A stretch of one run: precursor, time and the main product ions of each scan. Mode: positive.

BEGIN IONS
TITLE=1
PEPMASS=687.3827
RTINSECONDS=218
687.3769 100
END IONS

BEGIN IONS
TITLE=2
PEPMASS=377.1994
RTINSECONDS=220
133.0819 19
145.0157 21
207.0533 14
361.1892 15
374.6884 32
375.1972 19
377.1941 100
END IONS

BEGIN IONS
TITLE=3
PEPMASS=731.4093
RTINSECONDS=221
731.2379 1
731.4046 100
END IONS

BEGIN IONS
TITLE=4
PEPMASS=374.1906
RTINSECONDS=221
145.0175 13
167.0620 13
174.0712 13
189.0425 16
233.0681 17
263.0766 12
277.1296 18
286.1302 12
305.1580 12
307.1021 16
317.1576 16
330.1584 26
333.1147 14
352.1799 35
352.6822 13
374.1881 100
END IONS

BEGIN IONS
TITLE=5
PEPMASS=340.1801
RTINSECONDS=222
233.0702 24
315.6622 28
337.6742 26
338.1782 47
340.1753 100
END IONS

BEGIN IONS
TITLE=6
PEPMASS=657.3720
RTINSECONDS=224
655.3436 2
657.3683 100
END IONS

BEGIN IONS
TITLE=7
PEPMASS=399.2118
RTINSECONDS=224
263.0880 9
305.1556 13
349.1904 9
361.1921 7
374.1861 6
374.6873 7
393.2056 9
396.1991 9
396.7034 17
397.2027 12
397.7090 7
399.2093 100
END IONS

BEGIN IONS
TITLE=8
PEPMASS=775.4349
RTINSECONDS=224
775.4294 100
END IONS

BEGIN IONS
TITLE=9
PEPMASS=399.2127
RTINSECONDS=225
317.1578 10
349.1734 11
361.1797 9
374.6914 11
393.2074 16
396.1980 16
396.7042 23
397.2024 16
399.2088 100
END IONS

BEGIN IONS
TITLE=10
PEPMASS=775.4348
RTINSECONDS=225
775.4315 100
END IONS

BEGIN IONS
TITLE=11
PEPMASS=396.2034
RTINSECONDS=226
145.0201 49
189.0405 23
277.0967 24
307.1033 36
374.1918 27
396.1989 100
END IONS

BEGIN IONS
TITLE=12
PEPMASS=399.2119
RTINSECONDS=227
393.2122 22
396.7023 26
399.2089 100
END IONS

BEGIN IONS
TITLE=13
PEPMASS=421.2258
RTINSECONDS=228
189.0457 4
207.0525 4
393.2111 5
396.7033 9
397.1955 5
418.2097 6
418.7150 10
419.2217 18
419.7100 4
421.2214 100
END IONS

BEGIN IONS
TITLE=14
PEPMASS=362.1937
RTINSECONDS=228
361.2202 51
362.1888 100
362.6916 44
END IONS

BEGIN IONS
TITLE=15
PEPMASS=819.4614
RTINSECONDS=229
133.0821 2
819.4558 100
END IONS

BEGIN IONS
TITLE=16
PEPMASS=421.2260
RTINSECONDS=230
393.2069 9
405.2087 8
418.2247 7
418.7061 7
421.2220 100
END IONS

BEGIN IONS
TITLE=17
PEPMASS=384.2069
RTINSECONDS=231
111.0447 5
205.1298 6
382.1905 5
384.2039 100
END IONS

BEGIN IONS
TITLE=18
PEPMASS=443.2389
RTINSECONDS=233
227.0590 5
233.0701 9
245.0699 6
263.0776 6
305.1507 6
349.1877 10
405.2099 5
437.2349 6
440.7328 14
441.2327 7
443.2354 100
END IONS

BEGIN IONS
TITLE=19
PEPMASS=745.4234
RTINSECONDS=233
743.4003 5
745.4210 100
END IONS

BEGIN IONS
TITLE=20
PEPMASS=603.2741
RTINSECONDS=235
133.0841 3
209.0487 3
227.0589 41
228.0611 5
245.0693 53
246.0731 10
247.0703 3
263.0810 25
264.0805 3
397.1465 3
398.1568 2
415.1633 100
416.1662 19
417.1674 4
433.1761 4
END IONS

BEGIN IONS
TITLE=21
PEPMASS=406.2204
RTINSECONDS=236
111.0406 3
133.0863 6
189.0405 4
245.0723 3
261.1271 3
403.2088 3
403.7101 6
404.2117 3
406.2178 100
END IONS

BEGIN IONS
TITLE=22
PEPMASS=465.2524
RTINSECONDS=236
133.0873 4
177.0498 3
207.0559 3
277.0941 3
393.2216 4
405.2055 3
437.2405 4
438.2390 3
440.2342 4
449.2322 3
462.2383 6
462.7406 13
463.2363 4
463.7293 3
465.2501 100
END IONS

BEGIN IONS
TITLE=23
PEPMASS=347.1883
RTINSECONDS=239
286.1839 29
345.2014 24
347.1899 100
END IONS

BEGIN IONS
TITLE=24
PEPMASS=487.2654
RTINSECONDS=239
233.0758 5
277.0898 3
305.1576 3
349.1792 5
437.2406 5
449.2431 5
462.2311 6
462.7346 3
481.2607 4
484.2579 10
484.7568 7
485.2609 4
485.7512 3
487.2640 100
END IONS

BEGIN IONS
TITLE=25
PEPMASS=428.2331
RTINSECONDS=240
133.0855 3
144.0761 3
196.0833 2
277.0927 2
425.2285 3
425.7257 5
426.2191 2
428.2312 100
END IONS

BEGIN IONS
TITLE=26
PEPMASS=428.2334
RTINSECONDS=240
133.0862 3
207.0569 5
233.0730 5
277.0991 5
425.7153 4
426.2229 3
428.2309 100
END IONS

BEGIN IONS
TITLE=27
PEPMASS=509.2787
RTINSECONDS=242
177.1157 3
189.0371 2
217.1043 3
277.0923 4
305.1650 3
349.1834 3
361.1839 3
393.2073 3
405.2098 4
437.2297 4
449.2349 4
506.2671 10
506.7653 16
507.2700 9
509.2762 100
END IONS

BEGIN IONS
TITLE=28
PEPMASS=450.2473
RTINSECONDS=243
133.0851 4
177.1114 2
233.0696 2
251.0816 3
305.1532 3
425.7259 3
447.2371 7
447.7418 3
448.2283 3
448.7302 3
450.2438 100
END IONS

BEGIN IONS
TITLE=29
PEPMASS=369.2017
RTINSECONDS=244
145.0155 7
233.0680 12
366.6949 11
367.1942 7
369.1997 100
END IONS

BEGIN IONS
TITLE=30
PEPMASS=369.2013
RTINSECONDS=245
369.2009 100
END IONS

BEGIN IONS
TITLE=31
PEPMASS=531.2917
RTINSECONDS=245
133.0853 2
393.2054 3
405.2080 2
437.2355 3
494.2692 3
525.2951 3
528.2850 7
528.7761 6
529.2797 5
531.2914 100
END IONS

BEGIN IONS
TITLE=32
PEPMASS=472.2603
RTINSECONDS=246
133.0869 2
144.0771 2
166.0885 2
177.1101 2
189.0439 3
196.0822 2
218.1061 1
221.1339 1
233.0671 2
259.1144 1
277.0938 1
375.2047 2
469.2489 4
469.7480 4
470.2542 4
472.2567 100
END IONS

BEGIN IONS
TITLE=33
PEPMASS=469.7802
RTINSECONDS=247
133.0857 36
144.0756 100
166.0852 44
177.1102 89
196.0835 40
218.0953 38
277.0936 43
284.1386 38
288.1445 39
321.1240 44
435.2267 37
END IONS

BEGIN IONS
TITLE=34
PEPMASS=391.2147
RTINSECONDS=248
103.0760 7
133.0872 6
207.0538 4
247.0823 5
389.2030 8
391.2126 100
END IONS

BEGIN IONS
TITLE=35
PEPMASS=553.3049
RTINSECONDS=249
133.0842 4
177.1120 3
189.0416 3
405.2071 2
437.2291 3
481.2572 3
482.2733 2
493.2622 3
525.2934 2
550.2966 4
550.7937 5
551.2914 3
551.7926 2
553.3022 100
END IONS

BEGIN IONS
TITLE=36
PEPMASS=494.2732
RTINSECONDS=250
133.0862 4
144.0765 3
166.0887 2
177.1113 2
221.1345 1
491.2617 6
491.7627 5
492.2624 2
494.2714 100
END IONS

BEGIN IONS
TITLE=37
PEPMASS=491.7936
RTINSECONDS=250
133.0862 100
144.0754 71
166.0909 59
177.1135 66
218.1028 41
221.1362 36
240.1138 87
277.0949 48
469.2456 72
END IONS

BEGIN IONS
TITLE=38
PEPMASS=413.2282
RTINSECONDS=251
103.0750 2
133.0866 4
189.0403 2
233.0694 2
251.0822 4
410.2143 2
410.7146 4
411.2185 3
413.2266 100
END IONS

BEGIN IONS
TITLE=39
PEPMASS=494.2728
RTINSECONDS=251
469.2463 5
491.2653 4
491.7617 6
492.2635 5
494.2717 100
END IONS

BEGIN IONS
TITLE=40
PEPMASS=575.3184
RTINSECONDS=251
133.0872 3
349.1855 3
437.2382 3
481.2632 4
493.2546 3
525.3087 3
537.2800 2
572.3125 5
572.8078 7
573.3182 5
573.8016 2
575.3154 100
END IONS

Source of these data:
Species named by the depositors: Homo sapiens
Instrument: maXis
Preparation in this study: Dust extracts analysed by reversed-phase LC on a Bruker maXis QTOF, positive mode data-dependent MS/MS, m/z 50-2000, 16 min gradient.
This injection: material: child mattress dust
Dataset: Mattress Dust
